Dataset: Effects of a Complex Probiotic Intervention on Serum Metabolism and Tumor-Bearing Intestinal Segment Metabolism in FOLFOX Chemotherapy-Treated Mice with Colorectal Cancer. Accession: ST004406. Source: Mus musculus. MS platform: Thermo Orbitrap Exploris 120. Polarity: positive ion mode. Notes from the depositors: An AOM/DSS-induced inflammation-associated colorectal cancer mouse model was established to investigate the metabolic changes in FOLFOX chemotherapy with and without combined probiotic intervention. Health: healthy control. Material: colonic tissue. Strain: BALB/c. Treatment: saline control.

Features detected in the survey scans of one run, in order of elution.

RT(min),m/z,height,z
0.78,482.405,2.8e5,-
0.78,319.227,2.5e5,-
0.78,554.175,2.0e5,-
0.78,100.112,1.8e5,-
0.78,850.594,1.7e5,-
0.78,157.097,1.5e5,-
0.78,504.309,1.5e5,-
0.79,166.050,1.8e6,1
0.79,274.274,1.5e6,1
0.79,212.118,5.5e5,-
0.79,291.080,4.2e5,-
0.79,799.566,3.4e5,-
0.79,398.290,3.0e5,-
0.79,814.563,3.0e5,-
0.79,628.195,2.6e5,-
0.79,171.055,2.1e5,-
0.79,546.356,1.9e5,-
0.79,233.092,1.9e5,-
0.79,664.491,1.6e5,-
0.79,496.303,1.6e5,-
0.79,141.102,1.5e5,-
0.80,320.295,9.6e5,1
0.80,281.095,5.6e5,-
0.80,232.129,5.0e5,-
0.80,214.118,4.0e5,-
0.80,215.102,2.7e5,-
0.80,509.289,2.0e5,-
0.80,167.081,1.8e5,-
0.81,400.306,1.2e6,1
0.81,242.284,9.2e5,1
0.81,513.318,3.4e5,-
0.81,802.594,3.2e5,-
0.81,511.303,2.9e5,1
0.81,411.187,2.9e5,-
0.81,650.475,2.6e5,-
0.81,312.217,2.6e5,-
0.81,357.275,2.5e5,-
0.81,801.584,2.2e5,-
0.81,162.055,1.9e5,-
0.81,207.076,1.9e5,-
0.81,148.039,1.9e5,-
0.81,190.069,1.6e5,-
0.81,460.269,1.4e5,-
0.82,200.237,1.3e6,1
0.82,282.119,6.8e5,-
0.82,175.086,2.2e5,-
0.82,231.059,1.9e5,-
0.82,775.564,1.7e5,-
0.82,393.204,1.7e5,-
0.82,281.149,1.6e5,-
0.83,416.301,8.5e5,1
0.83,191.081,5.7e5,-
0.83,149.071,3.5e5,-
0.83,412.269,2.9e5,-
0.83,359.221,2.6e5,-
0.84,476.333,1.1e6,1
0.84,440.300,9.9e5,1
0.84,431.275,7.2e5,1
0.84,444.332,4.0e5,-
0.84,660.512,2.8e5,1
0.84,175.050,2.7e5,-
0.84,414.285,2.6e5,-
0.84,129.102,2.4e5,-
0.84,377.230,2.4e5,-
0.84,340.107,2.4e5,-
0.84,100.076,2.4e5,-
0.84,497.280,2.0e5,-
0.84,442.317,2.0e5,-
0.84,417.225,1.9e5,-
0.84,341.211,1.9e5,-
0.84,453.258,1.8e5,-
0.84,248.124,1.8e5,-
0.84,433.199,1.6e5,-
0.85,145.072,1.4e6,-
0.85,199.080,1.2e6,-
0.85,215.054,4.9e5,-
0.85,299.089,4.4e5,-
0.85,73.040,3.6e5,-
0.85,116.045,3.3e5,-
0.85,102.066,2.6e5,-
0.85,177.098,2.4e5,-
0.85,367.173,1.6e5,-
0.86,175.082,1.7e6,-
0.86,177.066,5.4e5,-
0.86,103.050,3.7e5,-
0.86,125.071,3.4e5,-
0.86,212.164,2.2e5,-
0.86,97.040,1.8e5,-
0.86,115.050,1.6e5,-
0.86,158.012,1.5e5,-
0.88,165.051,1.2e6,-
0.88,197.064,6.7e5,-
0.88,235.119,6.5e5,-
0.88,180.087,2.9e5,-
0.88,214.253,2.2e5,-
0.88,213.038,1.8e5,-
0.89,216.072,2.9e5,-
0.89,331.198,2.4e5,-
0.89,104.070,1.9e5,-
0.89,545.225,1.7e5,-
